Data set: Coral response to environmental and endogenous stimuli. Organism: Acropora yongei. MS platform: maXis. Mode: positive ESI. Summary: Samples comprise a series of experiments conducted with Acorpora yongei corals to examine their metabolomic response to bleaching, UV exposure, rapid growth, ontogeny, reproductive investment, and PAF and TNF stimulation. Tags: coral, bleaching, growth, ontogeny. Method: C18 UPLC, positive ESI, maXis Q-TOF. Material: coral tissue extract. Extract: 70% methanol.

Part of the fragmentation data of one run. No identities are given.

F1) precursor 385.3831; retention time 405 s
123.040[0.147];
158.974[0.078];
166.050[0.092];
197.947[0.063];
224.154[0.076];
233.930[0.079];
240.931[0.069];
241.122[0.053];
243.865[0.055];
254.911[0.069];
259.044[0.060];
270.918[0.076];
273.344[0.078];
276.837[0.060];
276.900[0.069];
286.934[0.058];
308.900[0.090];
313.852[0.071];
314.900[0.065];
316.863[0.110];
320.006[0.071];
322.778[0.057];
322.907[0.092];
324.326[1.000];
324.884[0.031];
325.331[0.241];
326.324[0.108];
328.914[0.058];
331.289[0.100];
339.072[0.036];
361.333[0.045];
365.852[0.058];
383.295[0.094]

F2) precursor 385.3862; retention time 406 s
106.977[0.124];
135.004[0.087];
171.018[0.083];
173.137[0.087];
183.056[0.136];
186.916[0.080];
195.106[0.115];
208.138[0.087];
220.992[0.055];
231.983[0.138];
235.097[0.083];
235.965[0.115];
244.182[0.122];
244.910[0.099];
248.941[0.129];
250.930[0.106];
254.209[0.069];
257.140[0.085];
261.904[0.154];
265.991[0.101];
271.016[0.067];
297.898[0.147];
303.024[0.074];
316.144[0.090];
318.878[0.101];
320.387[0.117];
324.325[1.000];
325.327[0.250];
326.320[0.074];
326.349[0.041];
327.338[0.094];
351.213[0.117];
377.705[0.044];
382.329[0.078]

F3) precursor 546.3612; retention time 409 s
104.108[0.490];
146.982[0.167];
154.161[0.083];
158.964[0.071];
169.193[0.081];
183.832[0.074];
184.075[0.359];
195.015[0.068];
199.034[0.074];
207.994[0.083];
210.025[0.065];
247.014[0.068];
269.198[0.067];
284.907[0.073];
292.253[0.084];
311.156[0.074];
341.303[0.148];
341.347[0.149];
359.202[0.090];
360.874[0.102];
363.294[0.071];
364.296[0.078];
372.889[0.078];
373.804[0.087];
387.099[0.084];
429.312[0.075];
443.248[0.155];
447.925[0.087];
461.263[0.087];
461.271[0.172];
487.279[1.000];
487.382[0.083];
488.285[0.330];
489.370[0.095];
505.011[0.064];
516.123[0.068]

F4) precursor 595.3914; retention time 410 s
210.897[0.627];
213.128[0.701];
234.911[0.836];
276.879[0.672];
309.880[0.866];
315.178[0.716];
317.919[0.955];
318.995[0.657];
328.340[0.567];
332.917[0.597];
348.064[0.597];
362.885[0.507];
367.315[0.537];
378.866[0.478];
391.844[0.716];
392.896[0.851];
402.852[0.687];
414.827[0.493];
418.858[0.582];
419.827[0.881];
421.056[0.463];
434.681[1.000];
436.846[0.567];
438.194[0.910];
464.824[0.567];
473.307[0.866];
490.793[0.567];
490.868[0.746];
517.702[0.239];
526.853[0.478];
539.300[0.522];
555.053[0.657];
592.252[0.791]

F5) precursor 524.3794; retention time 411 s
104.108[0.473];
105.069[0.059];
106.048[0.077];
124.999[0.069];
155.012[0.064];
158.979[0.047];
181.029[0.129];
184.075[1.000];
185.073[0.158];
197.988[0.056];
229.001[0.066];
242.034[0.048];
258.109[0.078];
280.087[0.069];
284.921[0.054];
326.870[0.078];
341.053[0.053];
341.309[0.509];
342.002[0.056];
342.313[0.137];
354.297[0.076];
354.310[0.049];
362.862[0.051];
370.851[0.066];
376.808[0.063];
382.894[0.063];
386.856[0.058];
422.830[0.048];
447.275[0.047];
459.144[0.048];
466.817[0.062];
506.360[0.161];
507.363[0.059];
521.299[0.049];
522.327[0.061];
524.375[0.199]

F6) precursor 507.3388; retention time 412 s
104.110[0.887];
125.005[0.790];
155.069[0.887];
169.050[1.000];
171.067[0.741];
179.000[0.855];
181.141[0.919];
208.977[0.452];
227.125[0.500];
251.119[0.677];
276.883[0.484];
288.919[0.532];
296.879[0.968];
310.143[0.580];
328.867[0.323];
331.046[0.371];
342.153[0.838];
365.262[0.758];
370.089[0.823];
374.875[0.516];
379.932[0.661];
381.174[0.855];
392.880[0.580];
397.093[0.613];
400.120[0.580];
420.807[0.710];
421.215[0.468];
430.864[0.726];
437.141[0.452];
442.191[0.741];
446.200[0.629];
460.198[0.887];
485.302[0.774];
492.205[0.419];
501.418[0.403];
504.658[0.387]

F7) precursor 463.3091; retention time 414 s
145.960[0.628];
168.099[0.657];
194.939[0.743];
195.103[0.757];
215.912[0.514];
235.124[0.828];
236.888[1.000];
266.894[0.828];
274.912[0.657];
282.892[0.529];
294.314[0.529];
294.862[0.557];
295.187[0.486];
300.883[0.657];
308.068[0.714];
308.977[0.771];
309.873[0.614];
312.319[0.529];
337.175[0.486];
341.899[0.657];
346.929[0.714];
350.851[0.571];
351.843[0.743];
357.122[0.771];
358.900[0.671];
363.222[0.514];
368.869[0.971];
386.289[0.486];
393.184[0.529];
398.192[0.700];
402.261[0.457];
417.152[0.743];
439.883[0.614];
443.149[0.700];
447.243[0.586];
456.376[0.557]

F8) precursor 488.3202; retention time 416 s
118.919[0.042];
120.965[0.117];
145.998[0.095];
176.993[0.505];
177.994[0.044];
192.956[0.093];
195.002[0.146];
210.964[0.039];
272.932[0.034];
290.936[0.033];
294.320[0.056];
346.969[0.039];
365.299[0.115];
427.258[0.087];
428.260[0.050];
445.269[1.000];
446.273[0.254];
447.267[0.042];
448.238[0.037];
461.235[0.041];
479.253[0.041]

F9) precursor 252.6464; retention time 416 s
52.988[0.075];
102.930[0.085];
118.922[0.729];
123.115[0.096];
128.984[0.080];
134.944[0.080];
136.931[1.000];
138.935[0.088];
149.058[0.071];
154.942[0.379];
162.955[0.063];
172.954[0.263];
174.951[0.237];
175.955[0.179];
179.087[0.080];
180.978[0.094];
182.959[0.103];
186.111[0.085];
187.144[0.071];
190.962[0.066];
192.958[0.094];
193.907[0.085];
193.964[0.096];
194.942[0.080];
194.973[0.086];
210.955[0.072];
211.981[0.083];
212.948[0.064];
212.983[0.071];
216.929[0.071];
228.973[0.066];
232.080[0.083];
234.932[0.074];
243.122[0.071];
243.980[0.077]

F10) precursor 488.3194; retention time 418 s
118.920[0.059];
120.966[0.110];
145.999[0.178];
154.933[0.037];
164.879[0.047];
176.993[0.772];
178.003[0.089];
192.959[0.080];
195.005[0.115];
202.019[0.042];
208.109[0.039];
209.069[0.039];
218.967[0.036];
294.320[0.036];
297.149[0.039];
305.196[0.043];
312.323[0.059];
328.960[0.036];
330.970[0.036];
334.295[0.040];
344.782[0.039];
347.280[0.042];
365.308[0.095];
366.307[0.053];
367.288[0.047];
392.312[0.039];
403.167[0.042];
412.055[0.047];
427.256[0.161];
428.267[0.037];
445.267[1.000];
446.275[0.240];
449.337[0.040];
461.235[0.046];
479.250[0.044];
480.251[0.079]

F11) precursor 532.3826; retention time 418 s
104.109[0.161];
135.047[0.032];
146.980[0.037];
151.109[0.054];
157.085[0.045];
184.070[0.037];
236.985[0.037];
262.028[0.046];
279.049[0.036];
311.311[0.037];
331.224[0.034];
338.917[0.031];
382.835[0.033];
393.875[0.037];
399.245[0.068];
404.831[0.034];
429.259[0.040];
436.845[0.030];
459.340[0.039];
461.244[0.052];
465.262[0.030];
473.301[1.000];
474.304[0.288];
475.294[0.030];
475.337[0.033];
481.294[0.036];
508.838[0.036]

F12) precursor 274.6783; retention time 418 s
104.112[0.180];
112.991[0.196];
118.922[0.494];
119.929[0.158];
121.102[0.177];
134.032[0.196];
134.052[0.165];
136.933[1.000];
138.949[0.171];
140.922[0.174];
147.994[0.187];
151.923[0.168];
154.942[0.250];
160.990[0.231];
161.127[0.158];
162.943[0.418];
168.939[0.196];
172.964[0.190];
175.953[0.165];
176.960[0.301];
183.935[0.196];
192.953[0.234];
193.957[0.199];
195.073[0.184];
197.999[0.158];
198.930[0.177];
214.997[0.206];
222.999[0.190];
226.011[0.168];
232.929[0.275];
234.947[0.158];
235.075[0.165];
264.898[0.165];
272.890[0.158]

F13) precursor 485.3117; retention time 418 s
120.967[0.056];
135.003[0.042];
145.999[0.141];
175.128[0.042];
176.993[0.086];
194.934[0.045];
195.009[0.073];
233.166[0.050];
294.326[0.046];
304.946[0.041];
312.323[0.047];
320.914[0.060];
325.149[0.045];
346.948[0.064];
347.901[0.044];
354.817[0.057];
354.870[0.047];
361.313[0.042];
365.144[0.041];
383.153[0.059];
389.880[0.052];
390.804[0.042];
401.890[0.045];
418.796[0.047];
419.114[0.041];
420.815[0.051];
427.262[0.203];
443.229[0.053];
445.183[0.051];
445.271[1.000];
445.355[0.046];
446.124[0.044];
453.778[0.058];
479.270[0.050];
482.276[0.048];
483.269[0.041]

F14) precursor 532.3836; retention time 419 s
104.108[0.479];
105.115[0.076];
146.984[0.140];
194.943[0.068];
210.978[0.060];
241.002[0.089];
256.079[0.073];
262.931[0.068];
275.028[0.103];
284.995[0.052];
307.300[0.076];
336.891[0.100];
344.938[0.072];
376.314[0.070];
380.821[0.054];
386.798[0.059];
398.832[0.095];
411.838[0.091];
412.141[0.114];
424.842[0.057];
429.270[0.148];
454.839[0.130];
458.096[0.059];
463.260[0.086];
471.287[0.078];
473.301[1.000];
474.301[0.232];
474.391[0.073];
475.286[0.075];
475.312[0.056];
477.180[0.070];
478.461[0.072];
488.270[0.094];
489.256[0.052];
506.297[0.067];
532.381[0.165]

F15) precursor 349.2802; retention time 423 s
91.062[0.078];
94.075[0.070];
105.069[0.138];
107.084[0.074];
108.091[0.077];
109.097[0.068];
113.059[0.071];
121.098[0.092];
123.083[0.610];
124.089[0.075];
133.103[0.078];
135.079[0.092];
135.118[0.075];
136.083[0.089];
137.096[0.075];
149.094[0.157];
161.138[0.103];
164.132[0.072];
179.144[1.000];
180.148[0.208];
193.152[0.082];
194.945[0.072];
204.920[0.097];
219.164[0.095];
233.192[0.107];
233.899[0.075];
236.172[0.082];
245.908[0.084];
257.191[0.072];
264.031[0.068];
281.275[0.078];
283.172[0.096];
285.903[0.075];
293.217[0.152];
294.210[0.120];
338.881[0.086]

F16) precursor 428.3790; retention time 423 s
123.126[0.658];
144.107[0.532];
147.114[0.333];
201.084[0.504];
215.918[0.306];
216.919[0.478];
224.109[0.496];
235.128[0.469];
252.869[0.648];
266.891[0.396];
272.854[0.396];
285.839[0.469];
292.904[0.306];
299.115[0.406];
301.142[0.459];
311.294[0.406];
312.912[0.441];
316.186[0.288];
317.195[0.532];
320.882[0.478];
322.224[0.396];
323.189[0.207];
330.934[0.360];
331.065[0.351];
338.866[1.000];
341.344[0.585];
344.838[0.396];
357.240[0.351];
369.292[0.811];
369.370[0.441];
370.292[0.252];
377.840[0.577];
382.076[0.441];
411.215[0.288];
428.385[0.225]

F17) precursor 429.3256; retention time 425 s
144.105[0.174];
176.995[0.111];
180.144[0.103];
185.103[0.063];
221.883[0.098];
226.918[0.069];
228.913[0.129];
233.072[0.148];
238.042[0.100];
270.319[0.156];
274.887[0.124];
289.004[0.127];
290.915[0.103];
294.907[0.153];
298.847[0.164];
312.295[0.069];
312.911[0.108];
313.894[0.153];
320.226[0.179];
320.843[0.145];
321.132[0.129];
329.184[0.132];
332.888[0.069];
336.873[0.077];
346.903[0.082];
351.131[0.129];
352.897[0.100];
358.177[0.077];
362.195[0.111];
371.319[0.113];
375.203[0.132];
389.256[0.082];
407.286[0.106];
425.786[0.066];
427.340[0.087];
429.323[1.000]

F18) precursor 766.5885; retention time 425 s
175.964[0.114];
183.026[0.087];
184.074[1.000];
184.175[0.120];
185.076[0.076];
186.071[0.055];
360.206[0.049];
384.133[0.034];
442.906[0.118];
446.865[0.072];
459.336[0.086];
492.788[0.099];
518.962[0.095];
555.809[0.074];
573.805[0.049];
583.758[0.074];
585.794[0.070];
616.795[0.040];
631.732[0.057];
640.510[0.049];
652.747[0.070];
653.815[0.078];
663.689[0.106];
666.712[0.059];
667.180[0.089];
668.362[0.036];
691.998[0.084]

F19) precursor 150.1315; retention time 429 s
94.067[0.035];
106.068[0.035];
120.082[0.165];
121.085[0.055];
123.073[0.038];
134.097[0.588];
135.105[1.000];
136.107[0.128];
148.108[0.033];
150.128[0.256]

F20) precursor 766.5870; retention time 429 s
107.965[0.117];
184.074[1.000];
184.878[0.042];
223.076[0.107];
226.966[0.102];
270.964[0.067];
356.908[0.066];
396.240[0.067];
413.252[0.058];
440.489[0.038];
441.308[0.046];
456.317[0.075];
482.355[0.067];
511.837[0.069];
534.859[0.058];
563.823[0.107];
567.254[0.087];
568.791[0.047];
571.580[0.051];
583.474[0.036];
588.726[0.082];
590.746[0.118];
590.872[0.078];
603.859[0.062];
605.733[0.044];
637.753[0.060];
655.755[0.064];
672.144[0.055];
683.309[0.078];
747.656[0.073]

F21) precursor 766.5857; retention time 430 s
134.999[0.085];
184.074[1.000];
185.070[0.077];
186.081[0.065];
226.957[0.057];
315.903[0.089];
404.860[0.030];
415.281[0.037];
417.153[0.065];
424.908[0.060];
433.852[0.040];
483.852[0.060];
524.339[0.112];
536.282[0.100];
544.749[0.053];
554.791[0.045];
565.805[0.074];
571.785[0.048];
594.229[0.085];
614.804[0.099];
663.227[0.084];
681.728[0.065];
708.275[0.047];
709.430[0.077];
731.577[0.069];
766.592[0.134]

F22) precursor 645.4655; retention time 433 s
104.104[0.486];
104.128[0.133];
117.072[0.265];
158.972[0.153];
177.164[0.165];
178.112[0.237];
219.990[0.124];
226.948[0.173];
267.125[0.193];
283.130[0.137];
309.213[0.237];
315.161[0.181];
322.867[0.165];
344.228[0.177];
349.254[0.104];
393.867[0.133];
402.860[0.145];
410.860[0.149];
441.303[0.233];
461.843[0.128];
482.792[0.201];
484.771[0.197];
486.828[0.137];
492.818[0.116];
506.811[0.145];
512.792[0.128];
536.296[0.217];
549.763[0.133];
564.787[0.165];
565.762[0.165];
584.826[0.185];
588.818[0.120];
599.782[0.165];
600.470[0.201];
643.379[0.120];
645.458[1.000]

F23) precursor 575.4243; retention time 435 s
109.103[0.652];
119.085[0.543];
123.114[0.533];
173.019[0.565];
179.143[0.608];
205.162[0.587];
276.892[0.380];
279.904[0.380];
292.107[0.674];
305.085[1.000];
324.937[0.684];
344.889[0.348];
347.266[0.533];
372.858[0.456];
372.931[0.652];
380.851[0.478];
382.854[0.369];
389.319[0.587];
390.859[0.196];
393.401[0.695];
441.830[0.217];
444.847[0.391];
460.838[0.489];
464.875[0.358];
465.317[0.511];
476.311[0.445];
480.651[0.326];
501.796[0.304];
504.769[0.196];
531.990[0.684];
537.125[0.293];
541.372[0.576];
573.403[0.293]

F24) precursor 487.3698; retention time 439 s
95.111[0.078];
104.967[0.320];
119.016[0.268];
200.061[0.201];
209.055[0.108];
236.956[0.193];
240.918[0.201];
271.089[0.182];
275.335[0.242];
290.885[0.234];
331.347[0.163];
345.234[0.149];
367.197[1.000];
368.044[0.074];
368.209[0.204];
369.229[0.119];
374.386[0.097];
376.797[0.149];
390.876[0.149];
392.869[0.223];
396.836[0.115];
396.998[0.145];
401.165[0.134];
403.280[0.316];
405.141[0.074];
415.128[0.100];
416.820[0.193];
421.293[0.219];
448.225[0.149];
449.178[0.152];
450.242[0.141];
452.254[0.130];
467.154[0.115];
471.310[0.130];
484.860[0.078];
485.267[0.108]

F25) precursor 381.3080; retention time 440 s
105.072[0.192];
109.105[0.314];
119.086[0.218];
121.103[0.184];
123.080[0.236];
125.094[0.225];
126.067[0.196];
133.096[0.188];
149.129[0.627];
153.126[0.354];
155.148[0.258];
160.932[0.199];
165.166[0.188];
167.142[0.225];
173.135[0.214];
179.143[0.760];
180.148[0.251];
191.152[0.210];
197.051[0.184];
203.137[0.184];
251.206[0.221];
252.875[0.184];
259.116[0.218];
259.908[0.232];
261.145[0.196];
261.257[0.188];
261.917[0.207];
262.868[0.255];
286.950[0.192];
293.283[0.192];
294.281[0.203];
301.875[0.210];
303.270[0.295];
313.270[0.207];
324.313[0.218];
331.267[1.000]

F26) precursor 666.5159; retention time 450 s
109.101[0.067];
125.005[0.054];
133.106[0.064];
140.962[0.059];
171.119[0.062];
184.074[1.000];
185.083[0.128];
201.009[0.057];
201.177[0.053];
202.990[0.068];
236.160[0.056];
241.206[0.073];
255.223[0.067];
264.183[0.060];
283.207[0.052];
285.230[0.052];
301.233[0.065];
303.228[0.113];
304.238[0.052];
305.155[0.071];
325.209[0.051];
341.160[0.060];
341.186[0.191];
343.269[0.055];
348.209[0.067];
354.334[0.073];
363.169[0.053];
366.179[0.062];
393.240[0.053];
471.132[0.059];
549.124[0.054];
563.615[0.052];
593.279[0.077];
649.392[0.103];
664.966[0.064];
666.509[0.101]

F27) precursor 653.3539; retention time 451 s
107.084[0.170];
135.129[0.280];
163.113[0.167];
191.107[0.210];
241.097[0.164];
245.131[0.170];
247.151[0.161];
306.146[0.167];
329.148[0.164];
341.178[0.300];
347.197[1.000];
348.199[0.686];
349.197[0.415];
352.732[0.193];
353.735[0.161];
364.186[0.156];
381.217[0.213];
394.266[0.173];
410.175[0.156];
451.154[0.156];
457.180[0.158];
464.365[0.156];
531.341[0.242];
549.340[0.184];
553.325[0.196];
557.311[0.302];
561.278[0.219];
575.300[0.574];
576.312[0.208];
591.341[0.210];
593.326[0.666];
594.327[0.282];
609.352[0.179];
635.329[0.254];
636.329[0.302];
636.407[0.170]

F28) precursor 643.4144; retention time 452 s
147.117[0.111];
158.969[0.071];
196.128[0.118];
284.270[0.115];
288.930[0.088];
291.122[0.082];
301.150[0.050];
325.197[0.088];
335.301[0.128];
341.127[0.084];
341.177[1.000];
341.225[0.094];
342.187[0.452];
343.180[0.122];
344.126[0.071];
347.182[0.086];
347.210[0.103];
360.218[0.067];
368.197[0.074];
390.896[0.076];
403.304[0.109];
445.130[0.099];
471.133[0.090];
513.604[0.050];
532.782[0.063];
544.843[0.099];
565.299[0.063];
578.779[0.050];
585.266[0.057];
590.177[0.059];
592.297[0.074];
592.912[0.099];
621.014[0.078];
635.339[0.067];
638.131[0.067];
640.391[0.050]

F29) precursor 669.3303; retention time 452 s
120.089[0.106];
184.074[1.000];
185.082[0.151];
189.127[0.086];
191.141[0.115];
191.179[0.110];
220.930[0.098];
228.080[0.094];
230.210[0.080];
261.184[0.098];
262.920[0.090];
264.006[0.078];
293.180[0.129];
325.218[0.082];
326.867[0.072];
336.884[0.123];
341.177[0.184];
347.196[0.241];
348.204[0.119];
367.156[0.106];
367.205[0.094];
379.929[0.100];
427.209[0.086];
451.070[0.125];
481.251[0.096];
485.881[0.078];
503.257[0.088];
535.122[0.072];
560.088[0.092];
583.399[0.076];
625.082[0.074];
628.296[0.104];
650.436[0.112];
666.506[0.078];
667.417[0.070];
669.320[0.190]

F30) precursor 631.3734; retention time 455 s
119.083[0.644];
133.100[0.614];
133.135[0.624];
143.116[0.555];
145.106[0.733];
148.120[0.564];
157.118[0.544];
163.118[0.535];
175.070[0.544];
181.122[0.624];
183.124[0.871];
185.130[0.535];
186.073[0.653];
197.102[0.644];
197.142[0.921];
217.086[0.544];
221.134[0.564];
226.951[0.564];
247.151[0.733];
255.099[0.555];
255.146[0.564];
269.140[0.624];
270.158[0.555];
277.151[0.901];
278.185[0.644];
299.146[0.544];
306.169[0.584];
319.212[1.000];
386.230[0.634];
410.223[0.584];
447.231[0.604];
469.259[0.634];
491.286[0.614];
500.286[0.564];
517.779[0.574];
554.338[0.574]

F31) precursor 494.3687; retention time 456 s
123.046[0.145];
123.119[0.151];
155.007[0.196];
158.966[0.114];
161.094[0.142];
198.947[0.129];
220.937[0.161];
221.074[0.101];
241.178[0.107];
246.910[0.155];
269.913[0.139];
270.908[0.180];
275.130[0.158];
303.228[0.110];
322.348[1.000];
323.203[0.139];
323.350[0.429];
334.215[0.186];
336.887[0.139];
340.361[0.281];
341.185[0.088];
347.185[0.148];
352.265[0.104];
388.816[0.120];
411.784[0.180];
413.818[0.095];
418.092[0.145];
420.320[0.123];
420.370[0.085];
427.224[0.155];
428.863[0.196];
453.104[0.091];
472.199[0.132];
476.336[0.158];
477.377[0.126];
486.095[0.123]

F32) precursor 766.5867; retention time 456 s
104.102[0.070];
125.000[0.132];
132.983[0.069];
135.059[0.074];
137.062[0.062];
177.061[0.049];
184.074[1.000];
184.121[0.059];
184.827[0.034];
185.077[0.106];
194.090[0.046];
288.921[0.058];
293.173[0.050];
347.189[0.059];
348.250[0.038];
385.241[0.040];
403.271[0.042];
410.138[0.060];
448.945[0.049];
490.912[0.048];
495.247[0.043];
558.806[0.046];
572.732[0.055];
575.307[0.057];
592.329[0.048];
593.315[0.037];
594.350[0.040];
627.133[0.041];
649.775[0.037];
653.349[0.243];
654.348[0.054];
654.400[0.040];
654.802[0.051];
655.359[0.060];
682.778[0.034];
711.424[0.036]

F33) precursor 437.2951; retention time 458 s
135.008[0.197];
149.059[0.143];
171.057[0.133];
173.992[0.127];
203.109[0.124];
204.112[0.121];
221.123[0.190];
231.077[0.102];
239.059[0.133];
240.912[0.181];
266.280[0.130];
267.861[0.171];
304.891[0.149];
318.910[0.130];
324.855[0.206];
326.877[0.130];
334.208[0.133];
348.209[0.127];
349.203[0.362];
350.209[0.121];
352.056[0.108];
358.034[0.190];
360.183[0.133];
364.243[0.162];
365.380[0.162];
367.220[0.168];
371.151[0.184];
378.858[0.229];
385.261[0.143];
399.786[0.105];
403.277[1.000];
404.285[0.244];
405.276[0.146];
405.304[0.209];
409.280[0.146];
419.290[0.121]

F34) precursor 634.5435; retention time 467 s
137.062[0.092];
149.059[0.143];
184.074[0.172];
197.076[0.146];
226.955[0.100];
253.163[0.152];
262.923[0.109];
276.263[0.106];
279.891[0.163];
291.217[0.112];
294.872[0.221];
302.213[0.155];
304.263[0.246];
348.908[0.132];
350.895[0.092];
353.266[1.000];
353.341[0.169];
354.271[0.166];
355.230[0.169];
356.228[0.120];
438.873[0.106];
461.872[0.106];
471.805[0.149];
476.816[0.149];
487.768[0.115];
488.775[0.100];
492.747[0.140];
516.222[0.109];
536.461[0.123];
547.846[0.106];
562.764[0.123];
572.751[0.106];
577.270[0.112];
588.764[0.100];
619.367[0.172];
632.076[0.117]

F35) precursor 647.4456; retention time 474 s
147.121[0.039];
150.098[0.031];
167.079[0.031];
199.107[0.035];
254.158[0.032];
269.230[0.031];
327.215[0.070];
343.194[1.000];
343.689[0.037];
344.198[0.210];
344.283[0.032];
345.198[0.071];
346.206[0.051];
347.180[0.043];
353.210[0.032];
361.206[0.264];
362.208[0.035];
363.204[0.035];
407.148[0.039];
509.178[0.032]

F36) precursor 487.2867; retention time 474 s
95.087[0.182];
137.064[0.196];
157.018[0.167];
189.123[0.182];
211.096[0.158];
229.100[0.182];
237.167[0.184];
241.115[0.161];
250.126[0.176];
256.113[0.173];
256.135[0.161];
263.122[0.153];
283.151[0.156];
296.148[0.167];
301.145[0.202];
310.980[0.158];
321.684[0.199];
326.661[0.343];
328.170[0.193];
333.178[0.182];
343.190[0.683];
344.161[0.210];
349.210[1.000];
349.279[0.158];
350.215[0.357];
351.689[0.176];
358.160[0.158];
367.200[0.153];
371.675[0.184];
383.746[0.205];
386.222[0.184];
399.204[0.167];
425.272[0.173];
435.282[0.158];
445.174[0.167];
457.235[0.173]

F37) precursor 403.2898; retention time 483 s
123.084[0.235];
124.952[0.177];
126.004[0.145];
128.059[0.204];
136.929[0.187];
143.823[0.159];
148.130[0.187];
169.193[0.149];
180.959[0.187];
188.926[0.135];
193.052[0.187];
193.165[0.180];
205.159[0.152];
211.053[0.170];
218.899[0.173];
224.917[0.159];
225.075[0.246];
256.104[0.194];
264.898[0.138];
270.895[0.201];
279.202[0.138];
283.240[0.183];
319.852[0.142];
325.163[0.190];
333.182[0.145];
341.130[0.166];
341.178[0.554];
342.187[0.318];
348.855[0.253];
355.218[0.138];
362.051[0.204];
363.286[0.446];
385.274[1.000];
385.327[0.145];
386.271[0.474];
387.263[0.173]

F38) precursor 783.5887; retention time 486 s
107.969[0.049];
119.087[0.104];
159.997[0.068];
185.073[0.097];
267.105[0.078];
288.927[0.083];
293.916[0.090];
304.914[0.097];
310.928[0.063];
373.238[0.097];
385.276[0.085];
399.200[0.066];
400.227[0.095];
403.280[1.000];
404.291[0.303];
405.279[0.090];
407.000[0.095];
414.263[0.136];
433.113[0.114];
442.868[0.124];
449.189[0.129];
469.922[0.143];
502.857[0.085];
570.808[0.148];
572.741[0.129];
592.715[0.126];
618.791[0.049];
645.070[0.070];
661.730[0.104];
670.719[0.058];
700.730[0.066];
726.444[0.068];
729.461[0.087];
729.499[0.066];
744.459[0.053];
781.529[0.097]

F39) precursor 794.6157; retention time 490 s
137.102[0.134];
184.076[1.000];
185.076[0.217];
186.084[0.131];
213.169[0.113];
226.951[0.099];
236.148[0.128];
322.889[0.110];
332.932[0.068];
393.295[0.128];
415.302[0.118];
453.825[0.188];
469.237[0.063];
482.370[0.167];
498.783[0.128];
600.802[0.071];
607.484[0.044];
607.572[0.134];
609.502[0.110];
649.193[0.086];
655.216[0.089];
663.397[0.147];
663.766[0.105];
665.716[0.141];
668.265[0.134];
681.433[0.068];
686.247[0.149];
692.747[0.076];
693.680[0.188];
731.072[0.118];
732.509[0.097];
732.827[0.081];
759.841[0.120];
778.563[0.092];
792.561[0.126];
794.606[0.139]

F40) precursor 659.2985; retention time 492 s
143.087[1.000];
185.132[0.729];
200.147[0.743];
249.179[0.986];
289.927[0.743];
293.132[0.628];
297.214[0.628];
319.133[0.643];
322.881[0.557];
331.180[0.600];
342.204[0.614];
351.223[0.514];
355.237[0.800];
356.280[0.885];
363.218[0.528];
371.879[0.500];
385.858[0.486];
389.349[0.586];
392.860[0.486];
401.275[0.528];
411.872[0.714];
414.855[0.686];
444.259[0.471];
462.852[0.700];
476.750[0.729];
477.819[0.443];
505.816[0.571];
539.170[0.557];
556.793[0.614];
572.750[0.628];
596.768[0.557];
598.072[0.543];
615.124[0.528];
647.615[0.500];
649.602[0.443];
657.574[0.729]
